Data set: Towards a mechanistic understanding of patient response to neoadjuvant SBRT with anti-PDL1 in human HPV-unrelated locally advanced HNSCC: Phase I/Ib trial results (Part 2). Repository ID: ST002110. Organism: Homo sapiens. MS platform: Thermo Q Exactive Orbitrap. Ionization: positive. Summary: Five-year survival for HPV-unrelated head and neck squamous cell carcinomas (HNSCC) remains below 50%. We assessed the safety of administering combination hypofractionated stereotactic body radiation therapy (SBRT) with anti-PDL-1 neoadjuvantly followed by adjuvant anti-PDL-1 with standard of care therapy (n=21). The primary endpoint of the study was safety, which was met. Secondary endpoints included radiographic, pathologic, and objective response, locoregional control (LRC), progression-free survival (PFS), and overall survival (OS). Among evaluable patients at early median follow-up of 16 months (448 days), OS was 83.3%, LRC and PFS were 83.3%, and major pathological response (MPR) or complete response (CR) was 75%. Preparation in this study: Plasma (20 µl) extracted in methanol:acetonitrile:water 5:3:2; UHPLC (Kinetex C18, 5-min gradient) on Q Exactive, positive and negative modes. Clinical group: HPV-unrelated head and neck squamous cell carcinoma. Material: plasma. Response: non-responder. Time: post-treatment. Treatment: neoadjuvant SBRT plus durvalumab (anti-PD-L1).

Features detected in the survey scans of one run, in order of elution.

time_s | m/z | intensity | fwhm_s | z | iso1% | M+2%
219 | 137.082 | 7.2e3 | 6 | - | - | -
219 | 689.559 | 5.7e3 | 9 | - | - | -
219 | 217.979 | 5.1e3 | 12 | - | - | -
219 | 359.240 | 4.9e3 | 6 | - | - | -
219 | 768.553 | 4.4e3 | 6 | - | - | -
219 | 111.522 | 4.3e3 | 8 | - | - | -
219 | 76.039 | 4.3e3 | 2 | - | - | -
219 | 884.606 | 4.0e3 | 6 | - | - | -
219 | 125.084 | 2.7e3 | 13 | - | - | -
219 | 219.976 | 2.1e3 | 12 | - | - | -
219 | 790.535 | 2.0e3 | 4 | - | - | -
219 | 180.138 | 1.7e3 | 3 | - | - | -
219 | 139.050 | 1.5e3 | 3 | - | - | -
219 | 769.558 | 4.6e3 | 4 | 1 | 61 | -
219 | 750.542 | 4.0e3 | 5 | - | - | -
219 | 102.068 | 3.9e3 | 4 | - | - | -
219 | 798.537 | 2.7e3 | 9 | - | - | -
219 | 228.232 | 2.4e3 | 8 | - | - | -
219 | 195.993 | 2.3e3 | 11 | - | - | -
219 | 745.557 | 2.2e3 | 4 | - | - | -
219 | 837.618 | 2.0e3 | 7 | - | - | -
219 | 96.064 | 2.0e3 | 6 | - | - | -
219 | 116.071 | 1.6e3 | 15 | - | - | -
219 | 109.022 | 1.6e3 | 5 | - | - | -
219 | 85.067 | 1.6e3 | 4 | - | - | -
219 | 121.040 | 1.5e3 | 5 | - | - | -
221 | 99.055 | 2.8e4 | 4 | - | - | -
221 | 179.093 | 2.2e4 | 2 | - | - | -
221 | 71.060 | 1.2e4 | 4 | - | - | -
221 | 217.104 | 1.1e4 | 6 | - | - | -
221 | 213.146 | 9.9e3 | 25 | - | - | -
221 | 236.998 | 9.4e3 | 6 | - | - | -
221 | 866.539 | 6.4e3 | 5 | 1 | 57 | 39
221 | 568.337 | 5.9e3 | 8 | - | - | -
221 | 767.575 | 5.1e3 | 5 | - | - | -
221 | 796.076 | 5.0e3 | 4 | - | - | -
221 | 250.177 | 4.4e3 | 8 | - | - | -
221 | 823.543 | 3.4e3 | 4 | - | - | -
221 | 132.035 | 3.0e3 | 3 | - | - | -
221 | 235.180 | 2.6e3 | 4 | - | - | -
221 | 215.089 | 2.5e3 | 9 | - | - | -
221 | 252.174 | 2.5e3 | 4 | - | - | -
221 | 746.509 | 2.5e3 | 4 | - | - | -
221 | 889.528 | 2.4e3 | 6 | - | - | -
221 | 816.587 | 2.4e3 | 3 | - | - | -
221 | 767.539 | 2.4e3 | 5 | - | - | -
221 | 783.069 | 2.3e3 | 5 | - | - | -
221 | 222.052 | 2.2e3 | 6 | - | - | -
221 | 797.621 | 2.1e3 | 3 | - | - | -
221 | 107.997 | 2.1e3 | 3 | - | - | -
221 | 538.519 | 2.0e3 | 7 | - | - | -
221 | 743.576 | 2.0e3 | 3 | - | - | -
221 | 104.024 | 1.7e3 | 3 | - | - | -
221 | 256.151 | 1.6e3 | 3 | - | - | -
221 | 394.352 | 1.6e3 | 3 | - | - | -
222 | 140.082 | 4.6e4 | 3 | - | - | -
222 | 838.509 | 1.6e4 | 5 | 1 | 50 | 39
222 | 240.121 | 5.6e3 | 7 | - | - | -
222 | 886.510 | 4.8e3 | 5 | 1 | 55 | -
222 | 354.285 | 4.7e3 | 9 | - | - | -
222 | 865.528 | 4.6e3 | 5 | - | - | -
222 | 130.095 | 3.8e3 | 8 | - | - | -
222 | 783.515 | 3.6e3 | 5 | - | - | -
222 | 617.475 | 3.5e3 | 9 | - | - | -
222 | 770.061 | 3.4e3 | 7 | - | - | -
222 | 333.334 | 3.2e3 | 3 | - | - | -
222 | 753.053 | 3.0e3 | 5 | - | - | -
222 | 261.130 | 3.0e3 | 3 | - | - | -
222 | 600.279 | 2.9e3 | 4 | - | - | -
222 | 906.494 | 2.5e3 | 4 | - | - | -
222 | 753.588 | 2.1e3 | 5 | - | - | -
222 | 341.266 | 1.3e3 | 4 | - | - | -
223 | 585.270 | 3.0e4 | 3 | 1 | 38 | -
223 | 795.067 | 4.9e3 | 8 | - | - | -
223 | 864.522 | 4.6e3 | 7 | - | - | -
223 | 607.251 | 3.7e3 | 2 | - | - | -
223 | 863.512 | 3.1e3 | 6 | - | - | -
223 | 155.154 | 1.9e3 | 4 | - | - | -
223 | 138.091 | 1.5e3 | 6 | - | - | -
223 | 629.234 | 1.1e4 | 3 | - | - | -
223 | 189.961 | 5.1e3 | 4 | - | - | -
223 | 254.823 | 4.5e3 | 4 | - | - | -
223 | 78.031 | 3.6e3 | 7 | - | - | -
223 | 278.824 | 3.0e3 | 4 | - | - | -
223 | 171.943 | 3.0e3 | 4 | - | - | -
223 | 896.466 | 2.7e3 | 5 | - | - | -
223 | 584.261 | 2.7e3 | 2 | - | - | -
223 | 164.143 | 2.7e3 | 5 | - | - | -
223 | 73.076 | 2.0e3 | 4 | - | - | -
224 | 74.096 | 2.9e5 | 5 | 1 | 5 | -
224 | 90.977 | 2.8e5 | 3 | - | - | -
224 | 103.955 | 2.0e5 | 4 | - | - | -
224 | 89.068 | 1.8e5 | 7 | 1 | 4 | -
224 | 121.974 | 1.5e5 | 5 | 1 | 2 | 29
224 | 82.945 | 1.2e5 | 5 | - | - | -
224 | 88.112 | 1.1e5 | 3 | 1 | 5 | -
224 | 132.003 | 1.1e5 | 3 | 1 | 3 | -
224 | 158.964 | 1.1e5 | 3 | - | - | -
224 | 105.953 | 8.7e4 | 4 | - | - | -
224 | 226.951 | 7.6e4 | 3 | - | - | -
